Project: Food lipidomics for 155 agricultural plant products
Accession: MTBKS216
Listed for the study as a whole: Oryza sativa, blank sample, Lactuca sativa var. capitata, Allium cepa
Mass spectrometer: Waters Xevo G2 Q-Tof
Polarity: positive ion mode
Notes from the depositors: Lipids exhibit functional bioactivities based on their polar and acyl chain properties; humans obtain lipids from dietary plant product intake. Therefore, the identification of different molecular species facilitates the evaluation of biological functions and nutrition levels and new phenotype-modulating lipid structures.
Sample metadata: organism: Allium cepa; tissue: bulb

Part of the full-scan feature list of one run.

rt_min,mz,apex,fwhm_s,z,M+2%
4.12,792.559,3.6e2,11,-,-
4.12,171.149,2.9e2,25,-,-
4.12,764.554,2.5e2,9,-,-
4.14,149.020,7.6e2,8,-,-
4.17,1454.025,9.1e2,13,-,-
4.17,1498.118,4.5e2,15,-,-
4.17,279.162,3.1e2,21,-,-
4.20,576.510,9.3e2,19,-,-
4.20,1495.082,5.9e2,9,-,-
4.20,803.596,4.8e2,11,-,-
4.23,184.071,6.2e2,9,-,-
4.23,948.654,5.6e2,7,-,-
4.23,188.955,5.2e2,14,-,-
4.23,758.324,3.8e2,13,-,-
4.26,786.128,4.0e2,8,-,-
4.26,1487.090,3.8e2,16,-,-
4.30,1473.105,9.2e2,13,-,-
4.30,807.575,8.8e2,9,-,-
4.30,784.895,6.6e2,11,-,-
4.30,1458.036,5.4e2,25,-,-
4.30,890.481,3.1e2,22,-,-
4.33,688.490,8.9e2,32,-,-
4.36,621.545,7.1e2,6,-,-
4.36,812.589,2.3e2,8,-,-
4.46,740.525,8.5e2,10,1,-
4.46,760.887,6.7e2,10,-,-
4.46,1544.177,5.6e2,14,-,-
4.46,761.727,4.6e2,11,-,-
4.46,1500.149,2.5e2,5,-,-
4.49,760.783,9.5e2,6,-,-
4.49,1477.097,4.3e2,7,-,-
4.49,149.938,3.6e2,12,-,-
4.49,184.078,2.5e2,10,-,-
4.51,820.654,3.0e2,10,-,-
4.53,791.616,2.6e2,8,-,-
4.55,790.626,7.8e2,7,-,-
4.55,1545.148,5.6e2,4,-,-
4.55,1530.114,3.6e2,8,-,-
4.55,279.158,3.4e2,6,-,-
4.57,1574.207,5.7e2,7,-,-
4.59,747.555,7.6e2,5,-,-
4.59,824.569,3.7e2,13,-,-
4.60,845.661,7.0e2,13,-,-
4.60,806.555,6.0e2,7,-,-
4.60,787.472,4.8e2,8,-,-
4.60,171.151,3.3e2,13,-,-
4.62,868.479,3.4e2,5,-,-
4.62,846.636,2.5e2,9,-,-
4.63,796.569,5.4e2,9,-,-
4.63,906.543,2.6e2,9,-,-
4.64,796.585,7.0e2,8,1,-
4.64,780.554,5.4e2,11,-,-
4.64,773.577,4.6e2,9,-,-
4.64,798.609,3.5e2,7,-,-
4.66,732.554,6.4e2,7,-,-
4.66,779.571,4.8e2,4,-,-
4.66,742.556,3.0e2,7,-,-
4.68,188.958,8.6e2,23,-,-
4.68,733.547,7.3e2,4,-,-
4.68,776.614,7.1e2,8,1,-
4.70,170.128,7.6e2,16,-,-
4.70,279.159,4.2e2,11,-,-
4.70,747.588,3.8e2,13,-,-
4.70,732.538,3.4e2,8,-,-
4.71,118.087,4.0e2,3,-,-
4.71,710.491,2.8e2,12,-,-
4.73,241.207,2.6e2,10,-,-
4.74,990.723,5.5e2,4,-,-
4.74,842.669,3.9e2,8,-,-
4.74,714.513,3.7e2,6,-,-
4.76,718.528,3.0e2,12,-,-
4.76,199.162,2.9e2,10,-,-
4.77,207.154,3.7e2,8,-,-
4.77,650.570,3.2e2,7,1,-
4.77,839.632,3.1e2,7,-,-
4.79,338.335,3.6e2,13,-,-
4.79,802.634,2.7e2,7,-,-
4.81,813.637,8.8e2,7,-,-
4.81,662.565,4.9e2,8,-,-
4.81,129.102,3.6e2,8,-,-
4.83,241.202,4.6e2,7,-,-
4.83,723.421,4.3e2,7,-,-
4.83,171.148,3.9e2,10,-,-
4.83,747.576,2.6e2,5,-,-
4.83,693.453,2.6e2,9,-,-
4.84,648.550,8.7e2,7,-,-
4.84,725.404,4.8e2,6,-,-
4.84,339.286,2.8e2,6,-,-
4.86,600.508,4.8e2,8,-,-
4.86,712.489,2.9e2,11,-,-
4.88,746.567,7.3e2,10,-,-
4.88,760.448,2.7e2,9,-,-
4.88,708.580,2.4e2,9,-,-
4.89,1195.830,7.0e2,6,1,-
4.89,689.508,5.7e2,6,-,-
4.89,139.049,3.0e2,2,-,-
4.90,610.191,9.2e2,3,-,-
4.90,167.034,3.6e2,11,-,-
4.91,612.180,4.5e2,4,1,-
4.92,584.515,7.5e2,4,-,-
4.92,790.622,6.7e2,2,-,-
4.92,1190.777,2.5e2,5,-,-
4.93,279.155,3.1e2,5,-,-
4.93,842.590,3.0e2,12,-,-
4.93,693.444,2.8e2,5,-,-
4.94,800.638,7.4e2,4,1,-
4.94,690.502,3.4e2,12,-,-
4.94,587.502,2.9e2,4,-,-
4.94,627.504,2.6e2,5,-,-
4.95,170.129,8.5e2,6,-,-
4.95,129.097,7.2e2,3,-,-
4.95,690.514,6.0e2,6,-,-
4.95,775.596,4.6e2,5,-,-
4.95,780.647,3.3e2,3,-,-
4.95,118.087,2.8e2,5,-,-
4.95,802.622,6.6e2,4,1,-
4.95,820.625,5.9e2,7,-,-
4.95,828.678,3.2e2,3,-,-
4.95,794.589,2.5e2,6,-,-
4.96,790.611,6.5e2,1,-,-
4.97,800.602,4.6e2,7,-,-
4.97,279.159,3.7e2,2,-,-
4.97,820.609,2.6e2,4,-,-
4.98,392.282,4.2e2,10,-,-
4.99,790.636,4.9e2,4,-,-
4.99,800.621,4.8e2,2,-,-
4.99,798.619,3.4e2,2,-,-
4.99,718.556,2.4e2,3,-,-
5.00,118.085,6.2e2,8,-,-
5.00,830.660,3.6e2,6,-,-
5.00,773.562,3.0e2,2,-,-
5.01,763.656,3.0e2,4,-,-
5.01,709.510,3.0e2,5,-,-
5.01,198.161,2.9e2,3,-,-
5.03,149.934,7.8e2,3,-,-
5.03,667.558,3.7e2,7,-,-
5.03,811.594,3.5e2,5,-,-
5.03,584.533,3.2e2,3,-,-
5.04,699.426,6.4e2,3,-,-
5.04,694.498,5.8e2,5,-,-
5.04,736.517,4.1e2,7,-,-
5.04,751.513,4.1e2,4,-,-
5.04,681.582,3.6e2,6,-,-
5.04,207.161,3.1e2,11,-,-
5.05,772.587,9.4e2,5,1,-
5.05,1342.925,9.0e2,3,-,-
5.05,1209.033,8.8e2,6,-,-
5.05,796.562,6.8e2,5,-,-
5.05,653.551,5.9e2,4,-,-
5.05,331.285,5.6e2,3,-,-
5.07,726.614,5.3e2,7,-,-
5.07,392.292,5.0e2,4,-,-
5.07,680.582,4.4e2,8,-,-
5.08,688.490,6.9e2,11,-,-
5.08,666.584,5.5e2,8,-,-
5.08,653.601,4.6e2,7,-,-
5.08,695.492,2.6e2,3,-,-
5.10,710.482,4.3e2,12,-,-
5.10,828.642,4.1e2,5,-,-
5.10,829.648,3.7e2,5,-,-
5.10,798.603,3.6e2,5,1,-
5.11,783.575,7.8e2,15,-,-
5.11,639.551,5.3e2,7,-,-
5.11,169.131,2.6e2,8,-,-
5.13,170.130,8.8e2,19,-,-
5.13,1260.022,3.8e2,3,-,-
5.14,782.554,9.3e2,6,-,-
5.14,812.617,4.6e2,8,-,-
5.14,427.380,3.3e2,4,-,-
5.14,710.605,3.3e2,6,-,-
5.14,707.588,2.9e2,5,-,-
5.14,689.494,2.9e2,3,-,-
5.14,752.635,2.5e2,7,-,-
5.15,664.583,6.2e2,6,-,-
5.15,1260.061,6.1e2,3,-,-
5.15,190.961,6.1e2,4,-,-
5.15,338.283,3.9e2,3,-,-
5.15,340.299,3.8e2,4,-,-
5.16,698.673,5.4e2,2,-,-
5.16,690.501,5.0e2,9,-,-
5.16,659.490,2.7e2,5,-,-
5.16,671.475,2.5e2,7,-,-
5.17,846.605,6.1e2,6,-,-
5.17,725.431,5.4e2,5,-,-
5.17,603.504,4.9e2,3,-,-
5.17,816.651,3.6e2,4,-,-
5.17,198.155,2.4e2,4,-,-
5.18,654.596,5.4e2,6,-,-
5.18,692.578,4.7e2,4,-,-
5.18,655.613,4.4e2,2,-,-
5.19,190.956,7.8e2,4,-,-
5.19,664.610,5.2e2,4,-,-
5.19,727.431,4.3e2,4,-,-
5.19,171.149,3.4e2,7,-,-
5.19,712.498,3.1e2,10,-,-
5.19,867.598,2.4e2,4,-,-
5.20,802.625,3.2e2,3,-,-
5.21,894.554,5.7e2,4,-,-
5.21,573.485,2.8e2,3,-,-
5.22,894.521,5.2e2,2,-,-
5.23,688.486,7.5e2,1,-,-
5.23,690.498,5.1e2,2,-,-
5.23,199.170,2.6e2,3,-,-
5.24,167.038,3.3e2,3,-,-
5.24,207.158,3.0e2,2,-,-
5.24,629.515,2.9e2,2,-,-
5.24,788.596,8.9e2,2,-,-
5.24,677.578,4.4e2,2,-,-
5.24,710.466,3.8e2,1,-,-
5.24,125.108,2.3e2,3,-,-
5.25,683.637,3.8e2,2,-,-
5.25,626.554,3.3e2,1,-,-
5.25,190.959,7.4e2,6,-,-
5.25,158.154,4.3e2,1,-,-
5.25,663.449,2.4e2,4,-,-
5.26,894.535,8.1e2,4,-,-
5.26,392.295,4.6e2,2,-,-
5.26,167.034,6.4e2,1,-,-
5.26,952.577,2.6e2,2,-,-
5.26,279.152,2.5e2,2,-,-
5.27,682.629,8.7e2,4,-,-
5.27,171.142,3.8e2,2,-,-
5.27,241.202,3.2e2,2,-,-
5.27,868.671,7.1e2,1,-,-
5.27,866.584,6.3e2,3,1,-
5.27,338.346,4.0e2,2,-,-
5.28,392.285,7.4e2,1,-,-
5.28,1020.755,3.9e2,2,-,-
5.28,847.681,3.5e2,4,-,-
5.28,710.478,3.1e2,4,-,-
5.28,666.580,3.9e2,2,-,-
5.28,850.694,3.2e2,3,-,-
5.28,586.538,9.4e2,2,-,-
5.28,776.641,3.1e2,2,-,-
5.29,149.936,8.8e2,2,-,-
5.29,688.487,6.9e2,5,1,-
5.29,130.051,6.8e2,1,-,-
5.29,789.633,2.8e2,2,-,-
5.30,551.498,4.7e2,2,1,-
5.30,587.555,2.9e2,3,-,-
5.30,371.318,2.6e2,2,-,-
5.30,279.159,3.4e2,3,1,-
5.30,892.539,3.1e2,2,-,-
5.31,1024.702,6.1e2,3,-,-
5.31,828.644,4.7e2,2,-,-
5.32,714.497,3.8e2,2,-,-
5.32,893.545,3.5e2,3,-,-
5.32,710.463,2.5e2,2,-,-
5.32,666.590,2.4e2,1,-,-
5.32,207.157,4.3e2,3,-,-
5.32,774.601,3.1e2,4,-,-
5.32,787.586,8.5e2,2,-,-
5.32,690.509,5.0e2,2,-,-
5.33,689.492,4.3e2,1,-,-
5.33,171.150,3.8e2,7,-,-
5.33,169.137,3.0e2,2,-,-
5.33,279.163,2.6e2,5,-,-
5.34,783.569,6.1e2,15,-,-
5.34,690.503,4.4e2,2,-,-
5.34,714.487,3.8e2,5,-,-
5.34,167.038,3.6e2,2,-,-
5.34,858.627,8.0e2,13,-,-
5.34,656.625,4.0e2,6,-,-
5.34,775.584,2.9e2,2,-,-
5.34,190.964,2.8e2,4,-,-
5.35,815.620,5.7e2,2,-,-
5.35,800.627,4.7e2,2,-,-
5.35,241.210,4.5e2,2,-,-
5.35,728.639,3.7e2,6,-,-
5.35,668.600,3.2e2,1,-,-
5.36,701.430,4.1e2,6,-,-
5.36,1196.821,3.9e2,2,-,-
5.36,870.606,3.2e2,7,-,-
5.37,551.504,6.1e2,3,-,-
5.37,655.607,5.6e2,6,-,-
5.37,131.104,2.4e2,2,-,-
5.38,1212.997,9.6e2,5,-,-
5.38,392.290,5.4e2,11,-,-
5.38,209.081,3.6e2,6,-,-
5.38,712.497,3.2e2,3,-,-
5.38,686.586,3.0e2,7,-,-
5.38,852.640,2.7e2,6,-,-
5.39,682.581,6.6e2,6,-,-
5.39,831.654,4.9e2,4,-,-
5.39,118.086,4.6e2,6,-,-
5.39,683.602,4.2e2,6,-,-
5.39,167.034,3.2e2,4,-,-
5.39,669.573,3.1e2,5,-,-
5.40,635.498,6.8e2,2,1,-
5.40,639.622,6.3e2,3,-,-
5.40,427.373,3.9e2,8,-,-
5.40,139.043,2.8e2,2,-,-
5.40,716.517,2.7e2,4,-,-
5.40,783.587,2.5e2,3,-,-
5.41,641.622,4.0e2,4,-,-
5.41,612.412,4.0e2,4,-,-
5.41,832.680,2.6e2,4,-,-
5.42,830.671,8.5e2,7,-,-
5.42,828.658,7.0e2,4,-,-
5.42,688.473,5.0e2,4,-,-
5.42,149.937,4.0e2,5,-,-
5.42,809.670,2.5e2,4,-,-
5.43,703.428,3.5e2,7,-,-
5.43,964.730,3.4e2,5,-,-
5.43,695.448,2.6e2,5,-,-
5.43,893.523,2.4e2,6,-,-
5.44,783.551,3.4e2,5,-,-
5.46,1061.793,3.1e2,3,-,-
5.46,714.517,2.5e2,5,-,-
5.47,652.592,8.0e2,4,-,-
5.47,1024.738,4.2e2,7,-,-
5.47,708.612,2.9e2,5,-,-
5.48,1019.796,8.3e2,6,-,-
5.48,666.601,5.2e2,5,-,-
5.49,652.579,6.9e2,4,-,-
5.49,680.614,5.8e2,4,-,-
5.49,659.509,5.2e2,4,-,-
5.49,694.607,2.6e2,5,-,-
5.49,849.663,2.6e2,4,-,-
5.49,129.106,2.4e2,12,-,-
5.49,622.557,3.6e2,4,-,-
5.49,859.705,2.8e2,3,-,-
5.50,1034.767,4.5e2,4,-,-
5.50,566.543,2.6e2,7,-,-
5.50,981.758,2.4e2,5,-,-
5.51,845.602,8.4e2,4,-,-
5.51,1019.778,7.9e2,2,-,-
5.51,577.500,3.3e2,2,-,-
5.51,679.622,3.3e2,1,-,-
5.51,790.646,3.2e2,3,-,-
5.51,712.482,2.9e2,7,-,-
5.51,688.483,5.6e2,5,-,-
5.51,1025.728,5.3e2,4,-,-
5.51,822.594,5.1e2,7,-,-
5.51,814.641,3.3e2,2,-,-
5.51,708.603,3.1e2,2,-,-
5.51,241.206,2.7e2,4,-,-
5.52,688.498,5.7e2,2,-,-
5.52,167.041,5.7e2,4,-,-
5.52,710.468,4.8e2,3,-,-
5.52,1020.799,4.0e2,6,-,-
5.52,964.720,3.7e2,3,-,-
5.52,279.161,3.2e2,7,-,-
5.52,712.516,3.1e2,3,-,-
5.52,965.735,2.6e2,4,-,-
5.52,823.617,2.5e2,3,-,-
5.52,1022.782,2.5e2,2,-,-
5.52,791.645,2.5e2,2,-,-
5.52,976.727,2.4e2,3,-,-
5.52,707.607,2.4e2,2,-,-
5.52,167.034,2.3e2,3,-,-
5.53,1037.733,4.1e2,2,-,-
5.53,1032.754,4.1e2,2,-,-
5.53,826.616,3.5e2,2,-,-
5.54,872.649,8.4e2,4,-,-
5.54,859.608,7.7e2,2,-,-
5.54,847.621,6.6e2,5,-,-
5.54,604.542,3.8e2,3,-,-
5.54,788.598,3.1e2,2,1,-
5.54,803.642,6.3e2,1,-,-
5.54,341.305,4.5e2,2,-,-
5.54,872.680,3.4e2,2,-,-
5.55,787.606,6.6e2,4,-,-
5.55,626.553,4.5e2,1,-,-
5.55,679.596,4.2e2,3,-,-
5.55,991.750,4.1e2,3,-,-
5.55,690.506,3.7e2,2,-,-
5.55,219.178,3.6e2,1,-,-
5.55,846.630,8.8e2,3,-,-
5.55,828.647,2.6e2,4,-,-
5.55,1024.732,2.4e2,2,-,-
5.55,241.201,3.6e2,1,-,-
5.55,714.509,2.5e2,3,-,-
5.56,392.288,6.4e2,2,-,-
5.56,603.541,6.0e2,2,1,-
5.56,1007.776,5.1e2,2,1,-
5.56,716.531,3.9e2,5,-,-
5.56,976.744,3.1e2,4,-,-
5.56,666.598,2.7e2,2,-,-
5.56,129.103,4.0e2,2,-,-
5.56,171.148,3.5e2,3,-,-
5.56,171.103,3.4e2,2,-,-
5.56,826.603,2.5e2,2,-,-
5.57,782.558,9.4e2,5,-,-
5.57,652.609,2.9e2,2,-,-
5.57,848.632,2.8e2,2,-,-
5.57,828.674,4.2e2,2,-,-
5.57,842.666,3.4e2,1,-,-
5.57,787.632,3.3e2,2,-,-
5.57,575.501,2.6e2,3,-,-
5.58,785.615,5.2e2,2,-,-
5.58,857.709,4.3e2,2,-,-
5.58,338.342,4.0e2,2,-,-
5.58,663.609,3.5e2,3,-,-
5.58,1027.721,2.4e2,1,-,-
5.58,171.150,3.6e2,4,-,-
5.58,664.589,9.6e2,5,-,-
5.58,788.616,5.9e2,3,-,-
5.58,787.589,5.4e2,3,-,-
5.58,651.636,3.0e2,2,-,-
